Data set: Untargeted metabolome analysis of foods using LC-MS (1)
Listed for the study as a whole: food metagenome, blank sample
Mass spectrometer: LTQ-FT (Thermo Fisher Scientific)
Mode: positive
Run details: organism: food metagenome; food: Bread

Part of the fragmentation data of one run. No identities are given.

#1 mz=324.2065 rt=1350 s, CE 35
strong (>30%): 268.1180
weak (<5%): 212.1508

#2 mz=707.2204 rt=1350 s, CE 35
strong (>30%): 365.3670 698.9931
medium (5-30%): 479.4490 592.8697 671.3898

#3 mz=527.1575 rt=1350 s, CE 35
strong (>30%): 347.1481 365.2698
medium (5-30%): 203.0280 366.2348 407.1584
weak (<5%): 275.7280 453.6506 509.4636 524.6500

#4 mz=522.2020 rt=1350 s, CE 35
strong (>30%): 325.0507 504.0227 504.8783
medium (5-30%): 268.1871 268.9436 281.2454 318.7203 342.6755 355.0706 359.8978 374.0166 384.3330 421.2379 432.2371 462.2735
weak (<5%): 288.9622 396.0490 472.1901

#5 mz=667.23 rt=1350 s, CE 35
strong (>30%): 342.4059 343.2667 406.4095 425.8788 649.3705 656.1808 658.1170
medium (5-30%): 394.6956 401.3201 428.9683 456.3060 563.1019

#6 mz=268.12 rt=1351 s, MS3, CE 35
strong (>30%): 212.0501
medium (5-30%): 252.1363

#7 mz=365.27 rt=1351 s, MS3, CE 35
strong (>30%): 185.0074 203.0803 305.2029
medium (5-30%): 275.2598

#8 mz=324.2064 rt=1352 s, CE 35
strong (>30%): 268.1628
weak (<5%): 212.0605

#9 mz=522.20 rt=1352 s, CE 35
strong (>30%): 324.9669 403.3947 485.9540 503.7902
medium (5-30%): 376.1050 396.1182 450.8994 489.2149

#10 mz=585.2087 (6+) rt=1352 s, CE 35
strong (>30%): 716.6383 1721.1288 1867.7567 1941.7867 1952.8982 1962.4037 1968.8851 1973.2006 1996.7434
medium (5-30%): 601.0056 751.0986 751.7531 1920.8865 1933.5704 1945.5437 1947.5345 1956.1708 1957.4594 1964.2892 1981.3177 1983.3199 1999.2054

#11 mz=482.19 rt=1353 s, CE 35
strong (>30%): 141.1077 267.0490 302.8100 324.9684
medium (5-30%): 162.8577 231.2368 249.1065 281.6945 289.1399 391.9488 394.3741 446.1525 455.2849 464.0781
weak (<5%): 207.0155 284.9723 320.0858 320.7453 335.1699 350.0051 428.9731 439.4165

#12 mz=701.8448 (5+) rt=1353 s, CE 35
strong (>30%): 1969.6102 1972.0538 1986.5890 1996.5394
medium (5-30%): 805.9944 1878.3512 1930.0355 1945.5155 1947.8680 1949.2985 1951.5978 1974.2307 1979.1957 1982.8586 1992.2516
weak (<5%): 1870.7391 1953.6857 1956.6589 1964.2716 1984.7194 1991.3024 1999.5035

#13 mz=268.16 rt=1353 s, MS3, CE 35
strong (>30%): 212.0045
medium (5-30%): 252.1408
weak (<5%): 115.0437

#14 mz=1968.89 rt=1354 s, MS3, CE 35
strong (>30%): 1839.2874 1886.4333 1914.5378 1926.2717 1935.0229 1945.2534 1953.4500 1966.3174
medium (5-30%): 1834.3953 1841.7751 1876.6565 1881.2693 1890.0601 1918.2454 1930.5876 1940.0671 1944.4873 1946.7986 1949.0469 1954.8667 1956.7175 1965.5881

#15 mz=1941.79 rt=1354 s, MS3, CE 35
strong (>30%): 1846.8464
medium (5-30%): 1788.2612 1864.9973 1871.6597 1882.6311
weak (<5%): 1708.8630 1774.9705 1861.3936 1863.8562 1875.3870 1888.6926 1910.2197 1916.5681 1919.0640 1920.3110 1923.8943 1926.2769 1928.0999 1929.9778 1935.7312

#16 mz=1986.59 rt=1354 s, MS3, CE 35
strong (>30%): 1950.8442 1958.6824 1982.6121
medium (5-30%): 1803.0396 1804.0737 1869.6252 1895.9902 1901.8250 1916.1833 1941.9734 1943.4167 1944.2649 1945.8982 1948.6321 1955.8530 1957.9558 1963.7156 1972.9536 1978.0837 1979.9983 1980.9207 1981.9573

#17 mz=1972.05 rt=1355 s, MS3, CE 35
strong (>30%): 1951.0894
medium (5-30%): 1815.7756 1856.4470 1860.2717 1924.9238 1926.2937 1941.7283 1948.9250 1962.6443 1963.4314 1964.7974 1966.5186 1968.6770
weak (<5%): 1475.3057 1846.9685 1863.6785 1901.1768 1910.6375 1916.9500 1947.9285 1959.3933 1961.2737

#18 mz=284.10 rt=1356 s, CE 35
strong (>30%): 151.9751
medium (5-30%): 249.1562 265.2196 266.1324 267.0042
weak (<5%): 239.2259

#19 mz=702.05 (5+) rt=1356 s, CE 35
strong (>30%): 1941.0310 1995.1223 1997.2410 1998.3840
medium (5-30%): 751.1698 820.5356 1850.7845 1894.0187 1905.7826 1923.7937 1939.2849 1947.4435 1959.6252 1963.9988 1967.5729 1978.2419 1980.1569 1981.6744 1987.2434 1989.5377 1991.7279
weak (<5%): 1999.6071

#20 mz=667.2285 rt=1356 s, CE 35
strong (>30%): 603.2531

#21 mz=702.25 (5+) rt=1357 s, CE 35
strong (>30%): 1963.0724 1982.5131 1984.2454
medium (5-30%): 750.9907 751.7897 806.6447 820.2833 1778.8514 1888.0281 1914.8881 1929.7550 1942.3812 1952.0948 1959.0314 1960.1228 1964.5295 1980.1439 1985.4856 1986.9534 1995.4152 1997.8099 1999.8392

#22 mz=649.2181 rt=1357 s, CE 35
strong (>30%): 335.3701 347.1177 359.9172 437.2349 509.1379 511.5703 612.9349 636.9566

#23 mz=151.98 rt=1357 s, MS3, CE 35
strong (>30%): 134.7868

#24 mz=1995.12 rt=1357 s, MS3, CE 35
strong (>30%): 1867.1794 1948.0974 1968.2781 1970.7444 1972.5947
medium (5-30%): 1872.3628 1880.7607 1910.1348 1916.4695 1918.8857 1919.9858 1952.6917 1957.5334 1967.2693 1976.8206 1979.6863 1983.1050 1985.5076 1986.3533 1992.7937
weak (<5%): 1871.0342 1898.8159

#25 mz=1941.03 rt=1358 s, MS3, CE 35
strong (>30%): 1760.0325 1837.9038 1867.1733 1894.4534 1906.7065 1934.0667
medium (5-30%): 848.1240 1834.5405 1845.3728 1857.2336 1863.5564 1879.1462 1885.0457 1891.0598 1895.1833 1903.8376 1908.7197 1911.5808 1914.6331 1929.4780 1930.5403 1932.7615

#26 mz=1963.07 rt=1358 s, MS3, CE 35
strong (>30%): 1894.1846 1895.3755 1898.5842 1916.1521 1919.1641 1939.7532 1941.8762 1950.9756 1961.5676
medium (5-30%): 1837.1030 1849.2573 1854.5405 1862.2390 1877.5325 1890.0269 1897.1145 1907.5222 1911.7634 1923.3157 1944.7480 1955.7087 1959.2009

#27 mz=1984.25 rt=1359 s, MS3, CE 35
strong (>30%): 1903.6929 1938.2742 1957.6484 1959.3721
medium (5-30%): 1756.8918 1849.9895 1883.8853 1887.7568 1900.3406 1912.4656 1939.7512 1940.4534 1941.5256 1942.6619 1946.4192 1952.1172 1956.6230 1960.0332 1965.4966 1970.2278 1971.7207 1980.2727

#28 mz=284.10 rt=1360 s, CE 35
strong (>30%): 152.0414
medium (5-30%): 265.2582 266.1160
weak (<5%): 238.1205 247.2905 248.2413 249.0694 267.0783

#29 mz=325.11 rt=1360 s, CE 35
strong (>30%): 268.1392 269.1299
medium (5-30%): 288.9402
weak (<5%): 211.9538 270.9342

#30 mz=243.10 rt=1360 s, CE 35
strong (>30%): 126.9833 225.0172
medium (5-30%): 117.1434 187.1307 197.2079 201.9189
weak (<5%): 143.9425 225.8524

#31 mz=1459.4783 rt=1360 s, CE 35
strong (>30%): 1374.3333

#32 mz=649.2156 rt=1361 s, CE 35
strong (>30%): 631.2595 638.5151
medium (5-30%): 365.2769 366.0250 407.0430 421.3685 441.1736 479.2579 509.1783 559.0360 576.6496
weak (<5%): 266.2728

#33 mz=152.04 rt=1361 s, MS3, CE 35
strong (>30%): 135.0317

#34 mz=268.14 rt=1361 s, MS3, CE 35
strong (>30%): 212.0504
medium (5-30%): 252.1138

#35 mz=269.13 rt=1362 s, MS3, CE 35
strong (>30%): 213.1058
medium (5-30%): 212.0522
weak (<5%): 253.2436

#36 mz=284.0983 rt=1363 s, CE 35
strong (>30%): 152.0262
medium (5-30%): 266.2874
weak (<5%): 249.1234 267.1717

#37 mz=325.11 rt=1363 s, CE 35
strong (>30%): 268.2809 269.1488
medium (5-30%): 252.9386 288.7282 315.8033
weak (<5%): 163.8432 212.0836 261.1020 270.7256 271.3342 307.0309

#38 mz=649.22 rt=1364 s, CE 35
strong (>30%): 307.2278 509.2125 568.0605 573.1359 613.0569 636.9642 637.8705
medium (5-30%): 259.1527 319.2023 325.1181 347.0179 367.1581 421.4687 487.9551 510.3353 554.7695 567.4160 571.1578 575.1534 588.0967 621.7469 631.4601

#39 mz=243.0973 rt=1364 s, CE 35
strong (>30%): 126.9995 196.9708 225.0843
medium (5-30%): 99.0777 155.0175 169.1118 178.9900 198.2070 201.9611 207.0876 220.2710 226.0399
weak (<5%): 80.9074 94.0865 117.0397 126.0748 131.0392 137.1702 175.2007 182.8963 209.0940 234.2268

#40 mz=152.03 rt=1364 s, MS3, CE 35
strong (>30%): 64.1565 135.0354

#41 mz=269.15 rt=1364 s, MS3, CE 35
strong (>30%): 212.1097 213.1560
weak (<5%): 121.2216 156.6237 169.3748 185.0464

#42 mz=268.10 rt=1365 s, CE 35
strong (>30%): 135.9357

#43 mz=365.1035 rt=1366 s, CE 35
strong (>30%): 203.1099 305.1815 347.0869
medium (5-30%): 184.9443 245.1557 275.1019 329.2853 355.9018
weak (<5%): 202.1059 317.9325 319.2035 320.9767 344.0452 348.0183

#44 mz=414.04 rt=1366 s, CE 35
strong (>30%): 324.1122
medium (5-30%): 282.3372 294.0864 304.0140 359.9917 378.3165 395.7743 396.3747 405.6853
weak (<5%): 143.8143 217.2481 239.1515 240.0797 264.1836 270.1141 301.3165 302.0771 381.2566 386.1297

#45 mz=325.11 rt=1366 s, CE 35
strong (>30%): 268.2013 269.2810
medium (5-30%): 288.7613 307.1601
weak (<5%): 153.8804 228.9202 235.0856 258.7227 270.9455 278.9281

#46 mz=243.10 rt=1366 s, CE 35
strong (>30%): 127.0012 225.0839
medium (5-30%): 81.0086 173.1801 178.9776 197.0760 200.8166 201.8720 206.9795 234.1219
weak (<5%): 113.1130 117.0617 152.8035 170.8114 173.9462 194.9722 199.0198 209.9799 215.2253 221.9910 227.2435 232.9751

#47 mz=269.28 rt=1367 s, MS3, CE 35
strong (>30%): 213.1214
medium (5-30%): 120.2000 167.0495 178.0316 184.9955 212.0863 215.1233 253.1143

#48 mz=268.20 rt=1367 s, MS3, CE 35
strong (>30%): 212.1057
medium (5-30%): 212.9233 251.9881

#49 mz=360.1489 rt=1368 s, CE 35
strong (>30%): 324.9228
medium (5-30%): 342.0855 343.0169
weak (<5%): 162.9298 288.8377

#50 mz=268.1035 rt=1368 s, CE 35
strong (>30%): 135.9239
medium (5-30%): 253.8414

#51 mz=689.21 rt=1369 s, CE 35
strong (>30%): 527.1740
medium (5-30%): 347.2636 365.2683 509.2981 528.3814 536.5141 549.6574 629.5785 653.2178 656.7265 670.8983
weak (<5%): 384.8609 406.7503 437.3112 510.1261 527.7743 550.3876 569.2034 593.3168 651.0506

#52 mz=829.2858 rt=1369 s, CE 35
strong (>30%): 649.0240 667.7232 702.1258 722.9579
medium (5-30%): 260.1027 378.9289 691.0934 764.5046 799.0215 811.2407 815.7729

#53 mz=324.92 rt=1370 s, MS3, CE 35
strong (>30%): 162.8914 270.8172 288.7014
medium (5-30%): 96.8701 144.9543
weak (<5%): 222.1064 246.7634 258.7571 289.3572

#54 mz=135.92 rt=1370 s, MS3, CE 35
strong (>30%): 118.9317
medium (5-30%): 93.9996

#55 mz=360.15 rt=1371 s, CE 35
strong (>30%): 324.9919
medium (5-30%): 342.0355 342.8924

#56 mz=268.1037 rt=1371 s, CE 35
strong (>30%): 135.9448

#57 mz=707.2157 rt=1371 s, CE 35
strong (>30%): 365.3185
medium (5-30%): 581.6092 583.8347

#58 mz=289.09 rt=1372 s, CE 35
strong (>30%): 189.0618 271.1216
medium (5-30%): 171.1711 180.7890 208.0816 215.1975 225.0564 253.1597 280.0329 280.8058
weak (<5%): 126.9309 186.9286 198.9468 201.0257 217.0566 233.0578 234.2422 248.1319 250.2487 259.2502

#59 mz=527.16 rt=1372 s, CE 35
strong (>30%): 365.2409
medium (5-30%): 347.2088 467.3654 509.3474
weak (<5%): 407.0883 493.7567 504.0711 512.0090 513.8874 515.9705 519.0667

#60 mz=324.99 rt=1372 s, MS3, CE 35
strong (>30%): 144.9281 162.9089 271.0152 288.1050 288.9889 306.7812
medium (5-30%): 96.6997 123.1174 126.9710 205.1007 240.9099 247.2663
weak (<5%): 292.1710

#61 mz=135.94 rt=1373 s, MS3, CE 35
strong (>30%): 135.9451

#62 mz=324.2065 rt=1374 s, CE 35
strong (>30%): 268.2414
weak (<5%): 212.0651

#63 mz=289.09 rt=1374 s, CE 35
strong (>30%): 189.1173
medium (5-30%): 271.1093 280.1461
weak (<5%): 171.0410 208.1034 214.1144 216.0939 258.8162 280.7685
